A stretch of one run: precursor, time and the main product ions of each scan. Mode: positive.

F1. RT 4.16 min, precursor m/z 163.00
139.982 999
116.966 266
105.034 146

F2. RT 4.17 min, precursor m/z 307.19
307.188 999
289.179 733
137.096 196
107.086 189
121.065 188
191.106 186
163.075 181
135.081 178
271.169 144
119.086 138

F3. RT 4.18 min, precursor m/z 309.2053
309.203 999
193.122 681
291.195 565
273.184 361
119.086 262
245.189 235
249.185 222
147.080 211
165.091 201
125.096 199

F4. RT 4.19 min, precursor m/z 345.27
226.216 999
242.238 193
263.200 118
241.235 108
240.232 71

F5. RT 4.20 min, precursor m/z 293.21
275.200 999
293.211 374
149.096 356
257.189 200
107.086 189
151.111 167
147.117 163
133.101 160
119.086 139
163.112 132

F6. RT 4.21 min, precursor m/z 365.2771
307.272 999
262.214 613
126.053 578
365.277 423
240.232 335

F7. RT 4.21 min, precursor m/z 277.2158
277.216 999
135.117 500
121.101 364
107.086 359
149.132 318
133.101 179
109.101 177
259.206 162
147.117 156
161.132 152

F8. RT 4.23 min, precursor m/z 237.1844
151.112 999
127.112 625
107.086 450
133.101 381
145.101 321
109.065 316
109.102 307
121.101 257
123.117 251
155.106 221

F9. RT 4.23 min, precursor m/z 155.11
113.964 999
131.974 234
109.101 216
155.106 113
137.096 56
109.065 49
111.081 38
137.133 37

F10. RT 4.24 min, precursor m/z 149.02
105.034 999
149.023 556
121.028 100

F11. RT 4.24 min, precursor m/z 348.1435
149.060 999
165.055 976
189.112 258
125.096 163
105.034 103
121.028 100
171.101 67
150.063 48
182.053 44
181.049 41

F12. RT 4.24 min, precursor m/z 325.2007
289.180 999
137.096 836
261.184 752
205.122 512
307.190 484
211.094 470
125.096 465
191.107 443
185.027 419
107.086 402

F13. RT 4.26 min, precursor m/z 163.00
139.982 999
116.966 274
105.034 187

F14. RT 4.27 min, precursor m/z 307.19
205.122 999
289.179 587
191.106 467
307.188 405
163.075 330
261.185 199
107.086 151
243.174 145
135.080 117
271.169 112

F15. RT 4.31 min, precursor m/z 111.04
106.791 999

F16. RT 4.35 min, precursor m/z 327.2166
291.195 999
263.200 565
273.184 548
245.190 519
133.101 351
125.096 305
193.122 304
121.101 295
107.086 293
109.101 293

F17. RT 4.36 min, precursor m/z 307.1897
289.179 999
307.188 878
191.106 395
159.080 386
135.080 307
271.169 298
243.174 244
125.096 236
261.185 202
177.091 191

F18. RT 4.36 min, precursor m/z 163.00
139.982 999
116.966 243
105.034 241

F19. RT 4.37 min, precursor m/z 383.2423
383.246 999
291.196 873
125.096 430
107.086 405
193.123 388
143.070 375
129.055 368
365.231 365
309.169 365
123.081 347

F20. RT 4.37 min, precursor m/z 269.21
121.101 999
135.117 747
107.086 686
109.101 638
205.195 570
149.133 550
233.190 523
123.117 496
165.127 487
159.116 360

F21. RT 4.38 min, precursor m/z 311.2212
275.200 999
209.117 910
293.210 768
237.112 591
109.101 561
125.096 447
121.101 373
107.086 308
155.106 305
127.112 294

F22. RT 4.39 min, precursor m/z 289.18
289.179 999
159.080 310
271.169 229
119.086 143
233.153 132
217.195 130
133.101 112
135.081 86
137.096 82
109.102 82

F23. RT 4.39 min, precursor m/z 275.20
275.200 999
105.070 256
147.117 256
133.101 253
119.086 232
149.096 185
107.086 145
109.101 144
145.101 137
107.050 123

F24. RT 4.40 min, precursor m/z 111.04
101.992 999

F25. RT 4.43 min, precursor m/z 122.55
116.966 999
100.025 480
105.034 215
117.966 122

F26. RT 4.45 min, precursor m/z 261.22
261.221 999
163.112 416
243.211 399
121.101 171
135.117 166
147.117 165
161.132 138
149.132 121
149.023 114
175.148 110

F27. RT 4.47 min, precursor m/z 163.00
139.982 999
105.034 447
116.966 257

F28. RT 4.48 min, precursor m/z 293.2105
151.112 999
163.112 877
275.200 867
293.210 756
177.127 659
247.205 571
107.086 494
133.101 487
229.195 476
161.096 466

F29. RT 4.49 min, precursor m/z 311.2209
275.200 999
109.101 782
293.211 737
133.101 619
137.096 571
247.205 489
167.107 445
121.101 443
159.117 437
265.216 426

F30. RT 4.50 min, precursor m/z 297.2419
121.101 999
109.101 900
135.117 894
149.132 818
261.220 592
127.112 578
233.226 565
107.086 542
279.231 468
243.211 431

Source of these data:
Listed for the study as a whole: Homo sapiens, Felis catus
Mass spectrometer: qExactive
Sample: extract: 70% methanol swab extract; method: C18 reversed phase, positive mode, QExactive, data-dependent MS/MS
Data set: Fermentation Festival Samples GNPS
MassIVE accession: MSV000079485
